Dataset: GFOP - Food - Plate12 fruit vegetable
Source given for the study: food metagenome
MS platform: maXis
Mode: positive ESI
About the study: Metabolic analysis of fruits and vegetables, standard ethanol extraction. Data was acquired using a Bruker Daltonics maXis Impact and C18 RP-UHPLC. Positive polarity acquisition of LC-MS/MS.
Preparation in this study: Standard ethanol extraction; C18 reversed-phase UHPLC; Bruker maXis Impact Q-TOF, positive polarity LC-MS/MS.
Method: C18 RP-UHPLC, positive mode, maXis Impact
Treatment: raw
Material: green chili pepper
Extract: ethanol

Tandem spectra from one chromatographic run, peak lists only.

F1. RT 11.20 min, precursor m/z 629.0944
m/z I
438.2834 5
629.0932 100

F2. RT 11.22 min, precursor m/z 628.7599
m/z I
447.2887 5
467.3042 5
625.4012 6
628.7581 100

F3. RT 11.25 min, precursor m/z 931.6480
m/z I
679.4561 6
737.4928 4
931.6418 100

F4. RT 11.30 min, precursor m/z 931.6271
m/z I
99.0800 3
175.1324 2
200.1207 2
417.2470 3
475.2928 2
533.3239 4
591.3754 5
649.4215 3
679.4708 3
707.4553 4
737.5057 2
765.5044 2
908.1102 3
928.6371 2
929.1448 3
929.9646 2
931.6257 100

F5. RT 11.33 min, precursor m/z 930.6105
m/z I
87.0449 1
99.0795 2
117.0890 2
200.1239 2
258.1615 1
417.2425 2
475.2822 1
533.3341 2
591.3634 2
649.4107 4
650.4140 1
707.4579 3
708.4611 1
765.5044 1
823.5515 2
881.5830 2
882.5826 2
907.6495 1
908.1126 2
928.1434 2
930.6172 100

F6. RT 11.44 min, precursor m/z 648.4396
m/z I
337.1038 14
380.2465 4
409.2786 3
563.3702 3
621.4200 3
645.5308 3
648.4430 100

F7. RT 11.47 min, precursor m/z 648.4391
m/z I
117.0921 3
157.1025 2
337.1064 15
389.2526 4
409.7696 3
438.2846 3
467.3214 3
593.2702 3
632.0927 3
632.4244 3
648.4398 100

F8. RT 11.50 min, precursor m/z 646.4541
m/z I
337.1030 100
505.3480 39
632.0843 43
632.4268 64

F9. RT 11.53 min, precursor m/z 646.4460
m/z I
337.1092 100
409.2739 28
438.2935 27
505.3359 36
632.0842 44
632.4200 63

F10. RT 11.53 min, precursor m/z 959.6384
m/z I
87.0432 3
175.1387 2
417.2452 2
475.2889 3
533.3203 3
649.4094 3
766.5044 2
823.5381 2
824.5358 2
957.6734 3
959.6391 100

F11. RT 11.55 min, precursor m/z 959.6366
m/z I
87.0452 3
115.0743 2
229.1404 2
244.1654 2
505.3437 2
533.3281 2
591.3682 3
649.4080 3
650.4194 2
707.4531 2
765.4922 2
873.0508 2
939.6212 2
957.1642 2
957.6609 4
959.6382 100

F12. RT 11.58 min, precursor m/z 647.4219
m/z I
337.1047 12
632.0872 6
647.4238 100

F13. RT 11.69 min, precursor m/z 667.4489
m/z I
438.2975 4
651.4260 3
667.4459 100

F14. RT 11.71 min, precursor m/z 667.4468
m/z I
371.2402 2
447.2913 3
452.2873 2
475.2868 3
533.3248 3
621.4154 2
651.4418 4
651.7695 3
665.5299 4
667.4479 100

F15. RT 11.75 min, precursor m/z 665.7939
m/z I
409.2697 65
447.2935 64
452.2758 52
481.3127 42
533.3230 68
591.3702 52
651.4333 93
651.7684 100
652.1058 45
652.4356 48
663.4958 58

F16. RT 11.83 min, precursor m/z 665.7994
m/z I
384.1386 8
389.2508 10
439.2061 36
440.2031 14
467.3120 10
495.2684 91
496.2700 66
497.2758 9
525.3560 9
551.3311 100
552.3298 23
553.3444 7
607.3919 44
608.3907 23
609.3984 10
651.7655 8
662.7527 8
663.4583 22

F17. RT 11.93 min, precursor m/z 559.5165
m/z I
559.4096 2
559.5176 100

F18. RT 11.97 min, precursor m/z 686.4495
m/z I
559.5286 4
670.7737 5
671.1165 7
671.4547 7
686.4484 100

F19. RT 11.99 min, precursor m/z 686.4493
m/z I
380.2494 2
559.5077 3
670.7853 13
671.1166 4
686.4496 100

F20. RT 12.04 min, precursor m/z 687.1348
m/z I
475.2921 2
496.8368 2
539.3483 2
554.3815 3
615.4954 5
616.4976 2
670.7890 3
671.1156 3
684.4434 2
685.3583 2
685.4353 27
687.1338 100

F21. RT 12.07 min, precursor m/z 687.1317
m/z I
670.7815 3
671.0884 2
671.1204 3
671.4518 3
679.4743 2
685.3484 3
685.4415 24
687.1338 100

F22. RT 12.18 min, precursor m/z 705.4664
m/z I
641.5166 26
642.5167 7
690.7954 7
705.4674 100

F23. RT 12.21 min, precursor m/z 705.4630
m/z I
481.3025 5
641.5045 7
642.5095 5
690.1407 6
690.4601 8
690.7971 6
705.4644 100

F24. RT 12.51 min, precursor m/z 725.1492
m/z I
148.9981 18
575.4985 6
597.4865 9
685.4315 10
686.4316 11
707.1476 5
709.4770 7
709.8115 6
722.4773 6
723.4860 8
723.5969 13
725.1461 100

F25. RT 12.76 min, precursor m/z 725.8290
m/z I
597.4828 5
685.4459 7
686.4385 7
687.4518 9
723.4886 12
723.5971 12
725.8295 100

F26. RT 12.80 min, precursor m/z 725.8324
m/z I
148.9960 8
597.5073 6
685.4270 11
723.4932 18
723.5923 5
725.8311 100
